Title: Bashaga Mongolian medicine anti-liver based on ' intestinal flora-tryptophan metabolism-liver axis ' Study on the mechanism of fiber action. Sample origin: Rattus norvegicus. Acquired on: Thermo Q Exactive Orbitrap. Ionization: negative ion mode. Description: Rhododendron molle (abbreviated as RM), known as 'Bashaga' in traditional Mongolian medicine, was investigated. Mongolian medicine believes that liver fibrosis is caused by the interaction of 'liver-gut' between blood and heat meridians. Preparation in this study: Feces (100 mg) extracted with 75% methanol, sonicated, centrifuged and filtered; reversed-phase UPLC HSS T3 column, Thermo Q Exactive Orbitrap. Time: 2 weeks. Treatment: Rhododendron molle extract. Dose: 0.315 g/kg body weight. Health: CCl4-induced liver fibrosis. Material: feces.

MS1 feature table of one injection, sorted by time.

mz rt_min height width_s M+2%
519.2268 6.00 1.2e5 11 -
401.2806 6.00 9.8e4 15 -
251.2012 6.00 8.4e4 11 -
187.8557 6.00 3.5e4 45 -
552.1077 6.03 1.6e5 11 -
386.2909 6.03 1.5e5 17 -
578.1813 6.03 1.3e5 11 -
529.2415 6.03 1.2e5 17 -
512.3227 6.03 9.2e4 32 -
563.2673 6.03 7.4e4 13 -
471.2417 6.03 6.8e4 9 -
576.2022 6.03 6.3e4 11 -
349.2016 6.03 5.6e4 24 -
531.3316 6.03 4.3e4 11 -
542.3155 6.07 2.5e5 9 -
466.3251 6.07 1.6e5 13 -
525.2878 6.07 1.4e5 11 -
443.2469 6.07 1.3e5 9 -
457.2268 6.07 8.6e4 9 -
620.1761 6.07 6.5e4 13 -
508.3355 6.07 6.3e4 17 -
533.2037 6.07 5.2e4 9 -
425.2002 6.07 4.9e4 17 -
455.2415 6.07 4.2e4 11 -
127.0135 6.07 3.7e4 22 -
505.2807 6.07 3.7e4 17 -
498.3516 6.10 2.1e5 22 -
643.3222 6.10 2.0e5 11 -
462.3202 6.10 1.7e5 9 -
379.2156 6.10 1.5e5 13 -
553.2822 6.10 1.3e5 13 -
331.2487 6.10 1.2e5 13 -
501.2851 6.10 8.8e4 15 -
207.1382 6.10 8.7e4 11 -
279.7963 6.10 8.2e4 28 -
545.3137 6.10 5.6e4 15 -
225.1489 6.10 5.4e4 22 -
455.2667 6.10 4.9e4 15 -
217.8768 6.10 4.8e4 15 -
199.8859 6.10 4.2e4 22 -
169.8863 6.10 3.6e4 17 -
281.1756 6.10 3.6e4 24 -
363.2538 6.14 4.4e5 9 -
761.4100 6.14 3.6e5 9 -
569.3106 6.14 1.9e5 11 -
465.2977 6.14 1.6e5 19 -
529.2833 6.14 1.2e5 24 -
405.1950 6.14 8.5e4 17 -
215.1646 6.14 8.5e4 9 -
387.1844 6.14 3.6e4 24 -
537.2154 6.18 2.6e5 17 -
476.2627 6.18 2.3e5 13 -
277.1805 6.18 1.9e5 9 -
539.2157 6.18 1.3e5 15 -
559.1967 6.18 1.2e5 17 -
361.2052 6.18 1.2e5 11 -
211.1332 6.18 7.4e4 35 -
554.2050 6.18 7.2e4 17 -
325.1655 6.18 6.9e4 9 -
129.0543 6.18 5.9e4 30 -
539.2672 6.18 5.4e4 37 -
493.2148 6.18 5.3e4 9 -
510.3518 6.18 4.9e4 48 -
671.3490 6.21 3.1e5 13 -
496.3353 6.21 1.4e5 15 -
495.2784 6.25 5.3e5 13 -
626.2184 6.25 4.3e5 9 -
573.2509 6.25 2.9e5 9 -
371.1534 6.25 2.1e5 9 -
372.1661 6.25 2.0e5 13 -
634.1671 6.25 1.9e5 9 -
521.2417 6.25 1.6e5 15 -
841.6173 6.25 1.4e5 13 -
401.1996 6.25 1.1e5 17 -
208.9356 6.25 1.1e5 32 -
193.8146 6.25 1.1e5 35 -
843.6326 6.25 1.0e5 7 -
181.0707 6.25 1.0e5 37 -
544.2498 6.25 9.2e4 13 -
391.4892 6.25 8.1e4 13 -
883.5002 6.25 8.0e4 11 -
489.2147 6.25 7.8e4 11 -
573.1965 6.25 7.7e4 11 -
483.3104 6.25 7.6e4 15 -
865.6178 6.28 5.6e5 9 -
534.1917 6.28 4.7e5 13 -
653.2370 6.28 3.5e5 9 30
598.1914 6.28 3.4e5 9 -
837.4938 6.28 3.2e5 9 -
552.1264 6.28 2.9e5 15 83
599.1976 6.28 2.8e5 9 -
287.2225 6.28 2.7e5 13 -
145.8609 6.28 2.7e5 49 -
508.1994 6.28 2.5e5 9 -
497.2940 6.28 2.2e5 15 -
539.3043 6.28 2.2e5 13 -
516.1493 6.28 1.9e5 11 71
571.1959 6.28 1.7e5 13 -
527.2591 6.28 1.7e5 13 -
600.1867 6.28 1.6e5 9 -
